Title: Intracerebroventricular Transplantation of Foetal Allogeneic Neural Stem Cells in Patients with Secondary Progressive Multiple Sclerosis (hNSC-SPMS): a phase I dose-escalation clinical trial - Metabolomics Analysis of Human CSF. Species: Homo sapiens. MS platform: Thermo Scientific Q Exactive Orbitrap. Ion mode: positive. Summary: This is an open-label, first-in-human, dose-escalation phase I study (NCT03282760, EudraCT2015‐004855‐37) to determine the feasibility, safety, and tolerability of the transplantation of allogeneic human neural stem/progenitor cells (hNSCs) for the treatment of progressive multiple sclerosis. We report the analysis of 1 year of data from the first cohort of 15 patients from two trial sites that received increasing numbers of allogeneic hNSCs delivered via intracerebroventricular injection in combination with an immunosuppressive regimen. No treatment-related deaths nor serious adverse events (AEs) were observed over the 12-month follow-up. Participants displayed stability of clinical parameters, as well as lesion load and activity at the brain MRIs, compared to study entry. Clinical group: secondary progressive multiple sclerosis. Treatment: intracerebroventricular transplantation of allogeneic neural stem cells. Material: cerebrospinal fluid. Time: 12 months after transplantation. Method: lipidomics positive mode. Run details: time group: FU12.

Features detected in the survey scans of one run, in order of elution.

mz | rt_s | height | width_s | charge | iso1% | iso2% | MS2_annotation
412.7561 | 17 | 3.0e5 | 7 | - | - | - |
794.6200 | 17 | 3.0e5 | 7 | - | - | - |
274.7916 | 17 | 2.9e5 | 7 | - | - | - |
244.9539 | 18 | 3.4e7 | 12 | 1 | 4 | 33 |
191.0402 | 18 | 4.4e6 | 14 | 1 | 6 | - |
384.9154 | 18 | 4.0e6 | 11 | 1 | 6 | 64 |
524.8774 | 18 | 2.5e6 | 11 | 1 | 8 | 94 |
606.8802 | 18 | 1.8e6 | 11 | 1 | 13 | 98 |
205.0683 | 18 | 1.5e6 | 12 | - | - | - |
582.8358 | 18 | 1.4e6 | 10 | - | - | - |
446.8680 | 18 | 1.3e6 | 10 | - | - | - |
666.8357 | 18 | 1.3e6 | 11 | - | - | - |
162.9508 | 18 | 1.3e6 | 12 | - | - | - |
485.1123 | 18 | 1.2e6 | 22 | 1 | 35 | 28 | C23H21F3N2NaO3S+
664.8386 | 18 | 1.0e6 | 11 | - | - | - |
225.0345 | 18 | 1.0e6 | 15 | - | - | - |
724.7943 | 18 | 9.7e5 | 10 | - | - | - |
748.8387 | 18 | 8.0e5 | 11 | - | - | - |
175.0577 | 18 | 7.4e5 | 11 | - | - | - |
528.8713 | 18 | 7.3e5 | 11 | - | - | - |
746.8415 | 18 | 6.2e5 | 11 | - | - | - |
806.7970 | 18 | 6.1e5 | 10 | - | - | - |
726.7911 | 18 | 5.6e5 | 10 | - | - | - |
378.8162 | 18 | 5.5e5 | 10 | - | - | - |
610.8744 | 18 | 5.5e5 | 11 | - | - | - |
668.8329 | 18 | 5.5e5 | 11 | - | - | - |
722.7972 | 18 | 5.2e5 | 10 | - | - | - |
173.0421 | 18 | 4.8e5 | 11 | - | - | - |
164.9479 | 18 | 4.7e5 | 11 | - | - | - |
238.8805 | 18 | 4.3e5 | 11 | - | - | - |
388.9092 | 18 | 4.2e5 | 11 | - | - | - |
842.7084 | 18 | 4.0e5 | 9 | - | - | - |
840.7113 | 18 | 3.7e5 | 9 | - | - | - |
750.8358 | 18 | 3.7e5 | 11 | - | - | - |
888.8001 | 18 | 3.5e5 | 9 | - | - | - |
804.8000 | 18 | 3.5e5 | 9 | - | - | - |
808.7943 | 18 | 3.5e5 | 9 | - | - | - |
458.8481 | 18 | 3.3e5 | 10 | - | - | - |
460.8453 | 18 | 3.3e5 | 10 | - | - | - |
780.7555 | 18 | 2.9e5 | 9 | - | - | - |
466.9187 | 19 | 5.3e6 | 12 | 1 | 9 | 66 |
136.0482 | 19 | 4.7e6 | 5 | 1 | 5 | - |
548.9217 | 19 | 2.9e6 | 12 | 1 | 13 | 64 |
299.0090 | 19 | 2.5e6 | 14 | 1 | 8 | - |
326.9569 | 19 | 2.0e6 | 14 | 1 | 8 | 30 |
202.9434 | 19 | 1.6e6 | 15 | - | - | - |
355.0464 | 19 | 1.4e6 | 6 | - | - | - |
688.8830 | 19 | 1.1e6 | 12 | 1 | 20 | 101 |
262.9251 | 19 | 9.3e5 | 14 | - | - | - |
770.8858 | 19 | 7.6e5 | 11 | - | - | - |
772.8832 | 19 | 7.3e5 | 11 | - | - | - |
207.1104 | 19 | 6.7e5 | 11 | - | - | - |
342.9050 | 19 | 6.2e5 | 9 | - | - | - |
260.9020 | 19 | 5.9e5 | 12 | - | - | - |
402.8606 | 19 | 5.6e5 | 11 | - | - | - |
400.8636 | 19 | 5.6e5 | 11 | - | - | - |
470.9123 | 19 | 5.4e5 | 12 | - | - | - |
468.8324 | 19 | 5.4e5 | 12 | - | - | - |
852.8889 | 19 | 5.3e5 | 6 | - | - | - |
284.9465 | 19 | 5.2e5 | 9 | - | - | - |
854.8860 | 19 | 5.0e5 | 6 | - | - | - |
204.9404 | 19 | 5.0e5 | 14 | - | - | - |
830.8417 | 19 | 5.0e5 | 10 | - | - | - |
304.8263 | 19 | 4.9e5 | 12 | - | - | - |
315.2254 | 19 | 4.3e5 | 10 | - | - | - |
295.0252 | 19 | 4.3e5 | 6 | - | - | - |
828.8445 | 19 | 4.1e5 | 10 | - | - | - |
526.7911 | 19 | 3.9e5 | 12 | - | - | - |
140.0682 | 19 | 3.8e5 | 11 | - | - | - |
262.8991 | 19 | 3.6e5 | 12 | - | - | - |
524.7939 | 19 | 3.4e5 | 12 | - | - | - |
344.9021 | 19 | 3.4e5 | 14 | - | - | - |
552.9157 | 19 | 3.3e5 | 11 | - | - | - |
312.9880 | 19 | 3.2e5 | 12 | - | - | - |
484.8899 | 19 | 3.1e5 | 12 | - | - | - |
400.8896 | 19 | 3.1e5 | 11 | - | - | - |
692.8774 | 19 | 3.1e5 | 10 | - | - | - |
490.9630 | 21 | 8.7e6 | 7 | 1 | 11 | 30 |
408.9599 | 21 | 8.4e6 | 14 | 1 | 8 | 30 |
572.9660 | 21 | 5.0e6 | 6 | 1 | 14 | 32 |
654.9689 | 21 | 3.1e6 | 6 | 1 | 16 | 34 |
260.9279 | 21 | 2.5e6 | 14 | - | - | - |
630.9245 | 21 | 2.1e6 | 11 | 1 | 16 | 61 |
284.9932 | 21 | 1.6e6 | 6 | - | - | - |
712.9275 | 21 | 1.5e6 | 6 | 1 | 21 | 68 |
322.0362 | 21 | 1.2e6 | 4 | - | - | - |
240.0331 | 21 | 9.8e5 | 4 | - | - | - |
794.9303 | 21 | 9.7e5 | 6 | - | - | - |
531.0026 | 21 | 8.9e5 | 5 | - | - | - |
424.9081 | 21 | 7.9e5 | 7 | - | - | - |
876.9336 | 21 | 6.6e5 | 5 | - | - | - |
796.9276 | 21 | 6.5e5 | 6 | - | - | - |
548.8382 | 21 | 6.0e5 | 7 | - | - | - |
550.8356 | 21 | 5.6e5 | 7 | - | - | - |
219.0828 | 21 | 5.1e5 | 10 | - | - | - |
426.9052 | 21 | 5.0e5 | 9 | - | - | - |
448.9991 | 21 | 4.9e5 | 5 | - | - | - |
404.0393 | 21 | 4.8e5 | 4 | - | - | - |
632.8388 | 21 | 4.7e5 | 11 | - | - | - |
613.0057 | 21 | 4.6e5 | 5 | - | - | - |
